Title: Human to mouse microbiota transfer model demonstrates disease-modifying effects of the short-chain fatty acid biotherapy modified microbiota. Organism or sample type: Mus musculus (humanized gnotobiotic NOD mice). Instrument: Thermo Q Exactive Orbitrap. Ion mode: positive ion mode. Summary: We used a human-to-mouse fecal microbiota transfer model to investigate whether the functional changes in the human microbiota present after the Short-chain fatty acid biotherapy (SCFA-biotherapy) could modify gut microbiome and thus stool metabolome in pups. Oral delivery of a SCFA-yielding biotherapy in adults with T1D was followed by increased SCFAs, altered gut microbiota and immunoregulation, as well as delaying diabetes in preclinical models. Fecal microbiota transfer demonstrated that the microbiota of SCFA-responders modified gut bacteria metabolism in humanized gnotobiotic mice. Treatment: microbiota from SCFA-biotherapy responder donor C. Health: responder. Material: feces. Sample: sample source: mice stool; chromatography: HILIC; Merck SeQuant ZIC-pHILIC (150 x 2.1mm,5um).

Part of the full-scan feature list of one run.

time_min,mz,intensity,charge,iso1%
3.59,235.170,1.9e7,1,18
3.59,351.253,7.8e6,1,29
3.59,545.335,6.7e6,1,35
3.59,393.286,5.4e6,-,-
3.60,330.265,8.9e6,1,25
3.60,398.200,5.6e6,-,-
3.60,378.174,5.4e6,1,25
3.63,279.232,3.9e7,1,21
3.65,297.243,5.8e7,1,20
3.65,332.280,1.7e7,1,24
3.65,364.158,5.4e6,1,23
3.68,315.253,8.0e7,1,20
3.68,304.249,5.5e6,1,34
3.69,233.154,1.3e7,1,17
3.69,491.296,1.1e7,-,-
3.71,325.294,5.5e6,-,-
3.71,569.338,5.3e6,-,-
3.72,396.185,1.3e7,-,-
3.72,300.290,7.1e6,1,22
3.74,432.239,1.2e7,1,30
3.75,490.292,3.3e7,-,-
3.79,317.270,6.7e6,-,-
3.82,585.293,7.1e6,-,-
3.88,462.260,5.3e6,-,-
3.89,568.341,9.0e6,-,-
3.91,489.311,5.5e6,-,-
3.94,224.186,3.6e7,-,-
3.94,517.333,5.8e6,1,52
3.95,207.160,6.8e7,1,11
3.95,522.356,1.5e7,-,-
3.95,288.290,8.3e6,-,-
4.04,397.179,1.1e7,1,22
4.06,524.371,6.7e6,-,-
4.07,348.275,6.7e6,1,25
4.09,520.340,2.4e7,1,32
4.09,363.195,6.3e6,1,20
4.13,333.264,5.5e6,-,-
4.15,496.341,3.5e7,-,-
4.15,229.144,6.4e6,1,13
4.16,454.294,3.3e7,-,-
4.21,455.297,7.4e6,1,19
4.24,441.373,1.5e7,1,34
4.25,497.345,9.1e6,-,-
4.27,440.278,4.1e7,-,-
4.27,282.280,9.1e6,-,-
4.28,410.327,5.4e6,-,-
4.31,651.361,9.6e6,-,-
4.34,441.281,9.1e6,-,-
4.36,595.349,2.9e7,-,-
4.36,426.263,1.0e7,-,-
4.40,596.353,1.1e7,1,25
4.42,593.334,4.4e7,-,-
4.42,535.329,8.3e6,-,-
4.42,303.171,5.6e6,-,-
4.46,456.332,5.7e6,-,-
4.48,592.322,6.4e6,-,-
4.49,594.338,1.6e7,-,-
4.51,457.368,6.8e6,-,-
4.54,498.289,5.8e6,-,-
4.57,533.327,9.5e7,1,30
4.57,591.319,1.6e7,-,-
4.60,516.300,1.0e7,1,30
4.61,231.171,1.1e7,-,-
4.63,400.140,6.0e6,1,19
4.67,452.313,6.1e6,1,18
4.70,549.291,5.8e6,1,41
4.79,279.171,5.4e6,-,-
4.81,441.373,1.3e7,-,-
4.81,457.368,6.2e6,-,-
4.84,426.322,3.9e7,1,26
4.84,245.186,1.9e7,1,14
4.87,362.254,1.5e7,1,22
4.87,639.325,1.5e7,1,38
4.87,549.290,6.7e6,-,-
4.87,309.207,6.5e6,1,23
4.89,263.142,5.9e6,1,16
4.90,556.299,1.5e7,1,34
4.90,351.155,7.4e6,1,19
4.92,231.171,1.8e7,1,14
4.93,613.283,1.3e7,1,32
4.93,297.145,1.2e7,-,-
4.95,373.234,1.3e7,1,21
4.95,355.187,6.5e6,1,28
5.07,349.152,1.7e7,1,15
5.07,217.155,5.5e6,-,-
5.16,269.175,9.2e6,1,19
5.19,238.072,6.8e6,1,16
5.20,311.160,6.0e6,-,-
5.34,441.373,2.4e7,1,35
5.36,457.368,1.4e7,1,38
5.37,193.123,5.5e6,-,-
5.49,211.133,1.3e7,-,-
5.52,272.113,5.8e6,-,-
5.75,212.095,1.1e7,-,-
5.87,231.171,8.0e6,1,15
5.90,184.061,7.2e6,-,-
5.93,203.139,8.8e6,1,12
6.01,114.092,6.9e6,1,8
6.02,288.108,2.9e7,1,14
6.02,219.087,7.5e6,-,-
